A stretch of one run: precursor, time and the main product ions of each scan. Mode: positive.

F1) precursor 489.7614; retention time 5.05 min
221.1229:5 178.1043:3 177.0993:33 174.0604:4 168.0949:3 159.0903:3 155.0882:5 146.0836:9 144.0660:4 134.0804:7 133.0765:100 131.0601:6 124.0719:29 117.0830:4 115.0668:3 111.0651:4 102.0606:41 90.0570:5 89.0538:99 87.0384:19 80.0494:20 73.0238:38

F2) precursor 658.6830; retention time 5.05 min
525.2504:5 481.2255:4 437.2037:5 221.1225:13 188.0899:9 177.0995:49 175.0840:5 168.0952:6 166.0782:16 155.0878:7 146.0833:13 144.0667:22 134.0800:6 133.0765:100 131.0610:6 124.0719:22 117.0828:5 102.0605:21 89.0538:56 87.0382:8 80.0495:7 73.0239:7

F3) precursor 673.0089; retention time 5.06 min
437.2033:5 221.1226:16 210.1012:6 188.0896:12 178.1032:5 177.0997:58 175.0833:5 168.0949:5 166.0781:21 155.0880:9 146.0835:13 144.0667:26 134.0802:7 133.0765:100 131.0607:5 124.0719:20 117.0829:5 102.0607:16 89.0537:53 87.0383:8 80.0491:6 73.0239:6

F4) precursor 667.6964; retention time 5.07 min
221.1246:8 188.0916:4 177.1013:42 175.0856:5 168.0963:3 166.0800:6 155.0897:11 146.0848:13 144.0683:9 134.0813:6 133.0779:100 131.0621:6 124.0732:28 117.0840:5 113.0532:3 111.0662:4 102.0617:29 90.0581:4 89.0548:67 87.0393:14 80.0501:12 73.0248:11

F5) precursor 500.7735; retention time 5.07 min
261.0941:4 221.1245:6 178.1044:3 177.1014:36 174.0625:3 155.0899:6 146.0850:10 144.0679:4 134.0811:8 133.0779:100 131.0626:6 124.0733:36 117.0846:4 115.0683:4 113.0532:3 111.0663:5 102.0615:43 90.0586:5 89.0547:100 87.0392:19 80.0502:23 73.0246:39

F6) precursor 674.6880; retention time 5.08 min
672.9985:6 672.6614:6 221.1252:14 210.1031:5 188.0918:8 177.1014:52 175.0859:5 168.0966:4 166.0797:16 155.0894:10 146.0849:14 144.0681:24 134.0814:8 133.0779:100 131.0619:8 124.0732:23 117.0839:5 102.0616:22 89.0547:60 87.0391:9 80.0501:7 73.0247:5

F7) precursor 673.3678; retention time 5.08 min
393.1856:4 221.1250:15 210.1031:6 188.0918:8 178.1048:5 177.1014:51 175.0856:6 168.0971:5 166.0800:18 155.0894:7 146.0854:13 144.0682:22 134.0811:5 133.0780:100 131.0628:8 124.0732:21 117.0839:4 102.0618:19 89.0547:55 87.0394:12 80.0501:8 73.0247:6

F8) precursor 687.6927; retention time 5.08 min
265.1488:5 221.1248:16 210.1036:6 188.0917:11 178.1053:4 177.1014:57 175.0854:5 168.0963:4 166.0798:20 155.0898:10 146.0851:12 144.0683:26 134.0812:7 133.0779:100 131.0627:6 124.0732:21 117.0836:5 102.0615:18 89.0547:55 87.0391:9 80.0505:6 73.0245:5

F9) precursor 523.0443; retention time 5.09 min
481.2389:3 221.1282:6 178.1079:3 177.1043:37 175.0887:3 166.0826:3 155.0926:6 146.0874:12 144.0705:6 134.0833:6 133.0802:100 131.0643:5 124.0754:30 117.0859:4 115.0701:3 111.0680:4 102.0634:39 90.0594:4 89.0562:92 87.0407:17 80.0515:20 73.0258:33

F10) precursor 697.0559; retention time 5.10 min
221.1286:9 199.1162:3 188.0952:5 178.1079:4 177.1044:43 175.0880:5 168.0992:4 166.0830:9 155.0924:13 146.0876:14 144.0709:10 134.0834:7 133.0801:100 131.0647:7 124.0753:30 117.0861:5 111.0681:3 102.0635:26 89.0563:59 87.0407:11 80.0518:10 73.0258:9

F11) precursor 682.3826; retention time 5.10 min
221.1294:10 188.0946:5 178.1082:3 177.1045:46 175.0888:6 168.0997:4 166.0825:8 155.0921:12 146.0875:14 144.0704:11 134.0832:8 133.0801:100 131.0647:8 124.0752:31 117.0865:5 113.0551:3 102.0634:29 90.0596:3 89.0562:63 87.0408:15 80.0515:10 73.0257:10

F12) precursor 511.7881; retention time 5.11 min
221.1294:4 178.1080:3 177.1043:31 175.0880:3 159.0949:3 155.0925:7 146.0871:9 144.0699:4 134.0838:6 133.0801:100 131.0627:3 124.0752:29 117.0859:5 115.0712:4 113.0549:2 111.0682:4 102.0634:37 90.0597:5 89.0562:84 87.0406:11 80.0516:18 73.0259:31

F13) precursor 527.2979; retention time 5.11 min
525.2639:7 481.2415:8 437.2156:7 393.1925:7 349.1678:6 221.1290:10 178.1074:4 177.1042:41 168.0990:5 166.0828:6 155.0927:7 146.0874:15 144.0706:10 134.0833:6 133.0801:100 131.0638:5 124.0755:29 102.0634:36 89.0562:84 87.0407:13 80.0515:17 73.0258:21

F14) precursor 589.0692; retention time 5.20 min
466.2018:5 221.1239:6 177.1006:38 175.0854:4 168.0964:3 166.0792:3 155.0892:10 146.0842:15 144.0671:4 134.0809:6 133.0773:100 131.0619:6 124.0728:35 117.0835:5 115.0677:3 111.0657:4 102.0612:39 90.0582:3 89.0543:73 87.0389:16 80.0498:17 73.0243:21

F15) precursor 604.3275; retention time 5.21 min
525.2535:4 481.2298:5 437.2063:6 393.1830:5 221.1236:10 177.1007:46 175.0845:4 168.0963:6 166.0787:9 155.0890:10 146.0842:18 144.0675:14 134.0807:7 133.0773:100 131.0617:6 124.0727:34 117.0836:5 102.0613:31 89.0543:69 87.0388:13 80.0498:13 73.0244:15

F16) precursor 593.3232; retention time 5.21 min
569.2756:5 525.2531:5 481.2308:5 466.2019:10 437.2071:5 393.1838:5 221.1238:8 177.1008:42 168.0963:6 166.0797:6 155.0886:8 146.0845:16 144.0677:13 134.0804:6 133.0774:100 131.0614:6 124.0726:32 102.0612:35 89.0543:73 87.0388:12 80.0500:15 73.0243:17

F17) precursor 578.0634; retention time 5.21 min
221.1238:5 177.1003:36 175.0829:3 168.0954:3 166.0799:3 155.0896:9 146.0840:13 144.0680:5 134.0807:6 133.0773:100 131.0618:4 124.0726:35 117.0844:6 115.0687:4 113.0521:3 111.0662:4 102.0612:33 90.0576:4 89.0543:73 87.0391:11 80.0498:18 73.0243:21

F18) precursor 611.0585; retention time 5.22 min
221.1159:6 178.0978:3 177.0942:36 175.0786:4 168.0891:4 166.0725:4 155.0834:10 146.0789:16 144.0622:5 134.0759:6 133.0725:100 131.0572:6 124.0683:34 117.0794:5 113.0485:3 111.0617:3 102.0575:36 90.0547:4 89.0511:73 87.0358:16 80.0469:16 73.0217:20

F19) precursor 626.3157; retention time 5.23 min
481.2123:4 437.1909:5 393.1692:5 221.1157:11 188.0836:5 177.0943:50 175.0783:5 168.0899:6 166.0732:9 155.0833:10 146.0790:18 144.0624:15 134.0759:7 133.0725:100 131.0568:7 124.0682:33 117.0792:5 102.0575:30 89.0511:66 87.0356:13 80.0469:12 73.0217:13

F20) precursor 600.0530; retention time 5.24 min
221.1153:7 178.0973:4 177.0940:39 175.0783:4 168.0897:3 166.0727:4 155.0832:12 146.0789:15 144.0623:4 134.0760:7 133.0725:100 131.0569:6 124.0680:40 117.0788:4 115.0637:3 111.0619:4 102.0577:39 90.0540:4 89.0511:71 87.0356:15 80.0468:15 73.0217:18

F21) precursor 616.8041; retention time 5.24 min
437.1916:4 393.1696:4 221.1156:9 178.0979:4 177.0939:40 175.0783:4 168.0898:5 166.0734:6 155.0832:8 146.0787:17 144.0622:10 134.0756:6 133.0724:100 131.0565:6 124.0680:32 117.0788:5 111.0618:4 102.0576:36 89.0510:67 87.0357:14 80.0470:16 73.0215:18

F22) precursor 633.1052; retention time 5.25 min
221.1280:6 178.1073:3 177.1041:39 175.0883:4 168.0997:4 155.0920:11 146.0873:16 144.0705:4 134.0833:6 133.0799:100 131.0641:7 124.0751:36 117.0856:6 115.0703:3 113.0549:3 111.0679:4 102.0632:38 90.0593:3 89.0561:74 87.0406:15 80.0514:16 73.0258:19

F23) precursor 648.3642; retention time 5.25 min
481.2402:4 437.2148:5 393.1917:4 221.1281:11 178.1073:4 177.1042:47 175.0880:5 168.0992:7 166.0825:8 155.0920:11 146.0873:18 144.0704:13 134.0833:7 133.0800:100 131.0641:7 124.0752:32 117.0859:5 102.0632:30 89.0561:64 87.0407:13 80.0514:12 73.0257:12

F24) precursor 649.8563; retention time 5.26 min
221.1285:9 188.0942:4 178.1073:4 177.1041:43 175.0882:4 168.0992:6 166.0827:7 155.0921:10 146.0871:17 144.0706:10 134.0834:6 133.0799:100 131.0644:6 124.0752:33 117.0861:6 113.0546:4 111.0677:4 102.0633:35 89.0561:67 87.0405:14 80.0515:14 73.0257:15

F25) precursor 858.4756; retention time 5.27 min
221.1282:13 199.1159:6 188.0943:5 178.1080:4 177.1041:51 175.0880:7 168.0992:9 166.0824:7 155.0918:14 146.0872:17 144.0703:7 134.0836:7 133.0801:100 131.0646:8 124.0754:28 117.0858:8 113.0548:5 102.0631:19 89.0562:51 87.0406:13 80.0509:7 73.0260:5

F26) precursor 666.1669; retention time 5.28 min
221.1428:7 178.1194:4 177.1157:41 175.1002:5 168.1104:5 159.1049:3 155.1024:12 146.0968:17 134.0923:6 133.0887:100 131.0730:7 124.0833:36 117.0936:6 115.0780:3 113.0622:4 111.0753:3 102.0699:34 90.0654:3 89.0619:64 87.0463:15 80.0567:13 73.0305:15

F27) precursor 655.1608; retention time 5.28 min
221.1429:6 178.1190:3 177.1159:38 175.0999:4 168.1108:4 159.1055:3 155.1023:12 146.0969:17 134.0922:6 133.0887:100 131.0732:7 124.0833:38 117.0936:6 115.0778:3 113.0620:3 111.0757:4 102.0700:38 90.0657:4 89.0620:64 87.0462:15 80.0566:14 73.0306:16

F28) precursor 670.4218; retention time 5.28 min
437.2444:4 393.2177:4 221.1429:12 190.1246:4 178.1198:4 177.1158:47 175.0998:5 168.1103:7 166.0934:7 155.1024:10 146.0969:17 144.0799:12 134.0923:8 133.0887:100 131.0728:7 124.0833:34 117.0936:6 102.0700:33 89.0620:64 87.0462:13 80.0568:12 73.0306:12

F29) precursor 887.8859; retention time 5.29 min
221.1429:13 199.1291:7 178.1190:4 177.1157:50 175.0999:8 168.1105:7 166.0934:6 159.1046:4 155.1022:17 146.0967:18 144.0799:6 134.0923:6 133.0887:100 131.0732:8 124.0832:27 117.0934:7 113.0620:5 102.0700:20 89.0620:47 87.0461:13 80.0566:5 73.0306:4

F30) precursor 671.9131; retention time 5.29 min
221.1432:9 178.1192:3 177.1156:41 175.0998:4 168.1103:5 166.0935:5 159.1053:3 155.1022:10 146.0968:18 144.0798:7 134.0922:5 133.0887:100 131.0727:6 124.0833:33 117.0937:6 113.0622:4 111.0755:4 102.0699:35 89.0619:65 87.0462:15 80.0567:14 73.0304:14

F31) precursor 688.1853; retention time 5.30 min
221.1444:7 199.1303:3 178.1204:4 177.1170:40 175.1013:5 168.1114:5 159.1059:3 155.1033:13 146.0979:18 134.0931:7 133.0896:100 131.0739:7 124.0841:37 117.0944:6 113.0628:4 111.0761:4 102.0706:36 90.0659:3 89.0625:64 87.0469:16 80.0572:13 73.0310:15

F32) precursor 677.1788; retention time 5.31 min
221.1444:7 178.1204:3 177.1169:39 175.1008:5 168.1113:5 159.1059:3 155.1031:13 146.0978:18 134.0929:6 133.0896:100 131.0739:7 124.0841:38 117.0941:5 115.0786:3 113.0630:4 111.0759:4 102.0705:37 90.0663:4 89.0625:64 87.0469:14 80.0572:15 73.0311:13

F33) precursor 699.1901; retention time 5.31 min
221.1443:8 199.1304:3 178.1203:4 177.1170:42 175.1013:5 168.1114:5 159.1059:3 155.1033:14 146.0978:19 134.0930:6 133.0896:100 131.0739:7 124.0841:36 117.0942:6 113.0629:4 111.0760:3 102.0706:33 90.0660:3 89.0625:58 87.0468:14 80.0572:12 73.0310:12

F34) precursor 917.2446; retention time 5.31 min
265.1714:4 221.1441:14 199.1306:7 178.1208:4 177.1169:49 175.1008:8 168.1114:8 166.0947:4 159.1058:4 155.1033:16 146.0978:17 134.0928:6 133.0896:100 131.0739:8 124.0842:26 117.0941:8 113.0629:5 102.0706:19 89.0626:48 87.0468:13 80.0573:7 73.0310:4

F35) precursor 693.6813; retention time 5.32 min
221.1444:8 177.1170:43 175.1005:4 168.1116:7 166.0942:6 159.1059:3 155.1034:11 146.0979:18 144.0809:8 134.0931:5 133.0896:100 131.0742:7 124.0841:35 117.0943:7 115.0784:3 113.0632:5 111.0760:4 102.0706:35 89.0625:74 87.0468:17 80.0571:16 73.0309:15

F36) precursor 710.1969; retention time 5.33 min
221.1433:8 199.1302:3 178.1196:3 177.1162:41 175.1004:5 168.1109:6 159.1054:3 155.1027:14 146.0971:20 134.0922:6 133.0890:100 131.0734:7 124.0836:38 117.0940:6 113.0626:4 111.0755:3 102.0702:33 90.0658:3 89.0622:62 87.0466:14 80.0568:13 73.0308:14

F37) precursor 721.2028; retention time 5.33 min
221.1433:8 199.1300:4 178.1198:4 177.1162:42 175.1006:5 168.1110:6 159.1054:3 155.1027:14 146.0971:19 134.0924:7 133.0890:100 131.0733:7 124.0836:38 117.0938:6 115.0782:3 113.0624:4 111.0755:3 102.0702:33 89.0622:58 87.0466:14 80.0569:12 73.0307:12

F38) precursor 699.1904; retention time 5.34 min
221.1432:7 199.1294:3 178.1198:3 177.1162:40 175.1005:5 168.1107:5 155.1028:14 146.0970:20 134.0927:7 133.0890:100 131.0731:7 124.0836:41 117.0939:6 115.0786:2 113.0625:3 111.0758:3 102.0703:39 90.0657:3 89.0622:62 87.0466:15 80.0568:14 73.0307:12

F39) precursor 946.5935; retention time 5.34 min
265.1703:5 221.1431:14 199.1292:7 190.1243:4 178.1195:4 177.1160:49 175.1003:9 168.1106:7 159.1051:4 155.1028:15 146.0972:18 134.0925:6 133.0891:100 131.0733:9 124.0835:24 117.0939:8 113.0624:4 102.0703:19 89.0622:44 87.0465:14 80.0567:7 73.0307:4

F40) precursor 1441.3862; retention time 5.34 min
1441.3666:25 1439.3844:5 1438.8796:6 353.2261:5 309.1974:6 265.1704:9 221.1431:17 219.1277:8 178.1189:5 177.1162:57 175.1007:14 168.1104:5 161.1207:6 146.0966:6 134.0925:7 133.0890:100 131.0734:13 124.0837:5 117.0938:9 113.0627:6 89.0622:43 87.0464:12

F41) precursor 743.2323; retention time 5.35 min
221.1479:8 199.1337:4 178.1237:4 177.1197:41 175.1038:6 168.1142:6 159.1083:3 155.1058:15 146.1001:20 134.0952:6 133.0917:100 131.0761:7 124.0861:36 117.0964:6 115.0806:3 113.0646:4 111.0780:3 102.0723:33 89.0640:58 87.0483:15 80.0585:12 73.0323:12

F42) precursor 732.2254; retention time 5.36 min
221.1477:8 199.1335:4 178.1233:4 177.1198:41 175.1039:5 168.1142:6 159.1088:3 155.1059:14 146.1003:20 134.0953:6 133.0917:100 131.0761:7 124.0861:39 117.0962:7 113.0648:4 111.0777:3 102.0722:35 90.0676:3 89.0640:61 87.0482:15 80.0587:13 73.0322:11

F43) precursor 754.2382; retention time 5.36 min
221.1478:8 199.1339:4 178.1236:4 177.1198:43 175.1040:6 168.1143:7 159.1087:3 155.1058:15 146.1001:20 134.0952:7 133.0918:100 131.0761:7 124.0862:36 117.0963:7 115.0804:3 113.0648:4 111.0780:3 102.0723:31 89.0640:55 87.0483:14 80.0586:11 73.0322:11

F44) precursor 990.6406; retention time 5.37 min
265.1759:5 221.1477:15 219.1323:4 199.1336:7 190.1282:4 178.1232:5 177.1198:53 175.1041:10 168.1138:9 159.1086:4 155.1057:14 146.1001:20 134.0953:6 133.0918:100 131.0761:10 124.0861:23 117.0963:9 113.0648:5 102.0722:17 89.0639:48 87.0483:14 80.0586:5

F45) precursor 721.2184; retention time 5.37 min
221.1472:9 199.1335:4 178.1237:3 177.1198:39 175.1040:5 168.1142:6 155.1057:13 146.1004:20 134.0947:7 133.0917:100 131.0759:6 124.0860:37 117.0959:6 115.0809:3 113.0649:3 111.0782:3 102.0723:37 89.0639:61 87.0484:13 80.0586:14 73.0684:3 73.0322:12

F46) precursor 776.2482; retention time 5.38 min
221.1461:9 199.1324:5 178.1218:4 177.1185:42 175.1029:6 168.1131:7 159.1072:4 155.1048:15 146.0991:21 134.0944:6 133.0909:100 131.0752:8 124.0854:37 117.0954:7 113.0640:4 111.0770:3 102.0716:30 90.0672:3 89.0634:56 87.0478:15 80.0580:11 73.0318:10

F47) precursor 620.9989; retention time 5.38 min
221.1467:6 178.1220:3 177.1187:36 175.1031:4 168.1133:4 159.1076:3 155.1048:12 146.0992:17 134.0944:7 133.0910:100 131.0752:6 124.0854:39 117.0955:6 115.0798:3 113.0640:3 111.0771:4 102.0716:41 90.0668:3 89.0633:69 87.0478:16 80.0579:18 73.0317:21

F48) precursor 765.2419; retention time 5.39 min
221.1462:8 199.1327:4 178.1223:4 177.1186:41 175.1030:5 168.1132:7 159.1075:3 155.1049:14 146.0993:21 134.0943:6 133.0909:100 131.0751:8 124.0854:38 117.0955:7 115.0796:3 113.0641:4 111.0774:3 102.0717:32 89.0634:56 87.0477:14 80.0581:12 73.0317:10

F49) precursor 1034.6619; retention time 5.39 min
265.1744:5 221.1462:15 219.1304:5 199.1325:7 190.1270:4 178.1221:4 177.1187:52 175.1031:10 168.1132:9 159.1075:5 155.1047:13 146.0992:17 134.0944:7 133.0909:100 131.0751:10 124.0854:23 117.0956:8 113.0640:6 102.0716:17 89.0634:46 87.0478:13 80.0579:5

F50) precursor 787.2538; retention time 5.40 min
221.1467:10 199.1326:5 178.1220:4 177.1187:43 175.1027:6 168.1132:7 159.1079:4 155.1048:15 146.0992:21 134.0943:7 133.0910:100 131.0753:8 124.0853:37 117.0956:7 115.0797:3 113.0642:4 111.0770:3 102.0716:30 89.0634:54 87.0478:15 80.0580:11 73.0318:9

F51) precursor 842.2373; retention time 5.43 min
221.1326:10 199.1204:5 190.1153:3 178.1110:4 177.1076:46 175.0920:7 168.1026:8 159.0975:4 155.0951:15 146.0901:21 134.0860:7 133.0826:100 131.0671:9 124.0777:35 117.0883:8 115.0725:3 113.0569:5 102.0652:27 89.0579:53 87.0423:14 80.0530:9 73.0272:8

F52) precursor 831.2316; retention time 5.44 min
221.1330:11 199.1197:6 190.1153:3 178.1109:4 177.1076:48 175.0921:7 168.1028:8 159.0976:4 155.0951:15 146.0902:22 134.0862:6 133.0826:100 131.0670:8 124.0777:36 117.0883:8 115.0725:3 113.0571:5 102.0653:29 89.0579:52 87.0423:14 80.0530:10 73.0273:9

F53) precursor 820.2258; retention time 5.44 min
221.1325:10 199.1206:6 190.1152:3 178.1114:3 177.1076:45 175.0920:7 168.1027:9 159.0977:4 155.0951:15 146.0901:24 134.0861:7 133.0827:100 131.0671:9 124.0777:35 117.0882:7 113.0570:5 111.0699:3 102.0653:30 89.0579:52 87.0422:15 80.0530:10 73.0272:8

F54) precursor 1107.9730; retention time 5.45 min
265.1582:6 221.1327:15 219.1171:5 199.1205:7 190.1147:4 178.1113:4 177.1075:53 175.0920:10 168.1024:8 159.0975:5 155.0952:12 146.0899:18 134.0858:6 133.0826:100 131.0670:10 124.0777:21 117.0883:9 113.0572:6 102.0653:14 89.0578:46 87.0424:14 80.0533:4

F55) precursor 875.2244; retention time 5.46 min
265.1474:4 221.1246:12 199.1129:6 190.1084:3 178.1044:4 177.1012:48 175.0855:8 168.0965:9 159.0917:4 155.0895:15 146.0847:21 134.0812:6 133.0777:100 131.0621:9 124.0731:32 117.0840:8 113.0529:5 102.0615:26 89.0546:52 87.0391:15 80.0500:8 73.0244:7

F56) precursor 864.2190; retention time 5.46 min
265.1482:3 221.1246:12 199.1130:6 190.1079:4 178.1046:4 177.1011:47 175.0854:8 168.0965:9 159.0916:4 155.0894:16 146.0847:23 134.0811:7 133.0777:100 131.0621:9 124.0730:35 117.0837:8 113.0529:5 102.0615:27 89.0546:52 87.0390:14 80.0500:8 73.0244:7

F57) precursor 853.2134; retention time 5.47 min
221.1244:11 199.1128:6 190.1083:3 178.1046:4 177.1014:47 175.0854:7 168.0967:9 159.0918:4 155.0896:16 146.0848:22 134.0813:6 133.0778:100 131.0623:9 124.0732:35 117.0841:7 115.0684:3 113.0527:5 102.0615:28 89.0545:51 87.0391:14 80.0499:9 73.0246:8

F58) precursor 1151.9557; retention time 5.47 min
265.1480:7 221.1244:16 219.1094:5 199.1129:7 190.1084:4 178.1047:4 177.1012:52 175.0854:11 168.0968:8 161.1070:4 159.0910:5 155.0896:11 146.0848:16 134.0812:6 133.0776:100 131.0621:11 124.0732:18 117.0839:9 113.0527:6 102.0614:12 89.0546:47 87.0391:14

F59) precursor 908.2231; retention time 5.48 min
265.1426:4 221.1201:12 199.1088:7 190.1041:4 178.1006:4 177.0974:48 175.0817:8 168.0932:9 159.0882:4 155.0862:15 146.0818:21 134.0784:6 133.0751:100 131.0594:9 124.0706:31 117.0816:8 113.0506:6 102.0594:24 89.0529:50 87.0374:15 80.0485:7 73.0230:6

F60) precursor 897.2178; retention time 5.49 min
265.1424:4 221.1198:12 199.1092:6 190.1043:4 178.1008:4 177.0976:50 175.0819:8 168.0930:9 159.0884:4 155.0860:14 146.0817:22 134.0783:7 133.0750:100 131.0594:9 124.0704:32 117.0815:8 113.0504:5 102.0594:25 89.0528:49 87.0373:14 80.0484:7 73.0230:7

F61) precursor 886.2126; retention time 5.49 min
265.1422:4 221.1202:12 199.1090:6 190.1040:4 178.1009:4 177.0976:50 175.0818:8 168.0928:9 159.0879:4 155.0863:15 146.0816:24 134.0780:7 133.0750:100 131.0596:10 124.0705:35 117.0815:8 113.0504:5 102.0594:28 89.0527:50 87.0372:14 80.0485:9 73.0232:7

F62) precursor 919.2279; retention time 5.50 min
265.1424:4 221.1199:13 199.1088:6 190.1043:4 178.1008:4 177.0975:50 175.0819:8 168.0931:10 159.0887:4 155.0864:15 146.0818:23 134.0783:7 133.0750:100 131.0597:9 124.0705:30 117.0814:8 113.0504:5 102.0595:24 89.0527:49 87.0372:14 80.0483:7 73.0229:5

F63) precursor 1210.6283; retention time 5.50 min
309.1645:5 265.1426:7 221.1200:17 219.1045:6 199.1092:6 178.1002:5 177.0975:55 175.0817:12 168.0930:8 161.1039:5 159.0887:5 155.0861:8 146.0820:13 134.0780:7 133.0751:100 131.0594:10 124.0704:15 117.0814:10 113.0508:7 102.0595:10 89.0529:42 87.0375:14

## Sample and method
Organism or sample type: Homo sapiens
Mass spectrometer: maXis
Extract: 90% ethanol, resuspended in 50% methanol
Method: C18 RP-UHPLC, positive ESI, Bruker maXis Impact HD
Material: feces (swab extract)
Project: feeding study
MassIVE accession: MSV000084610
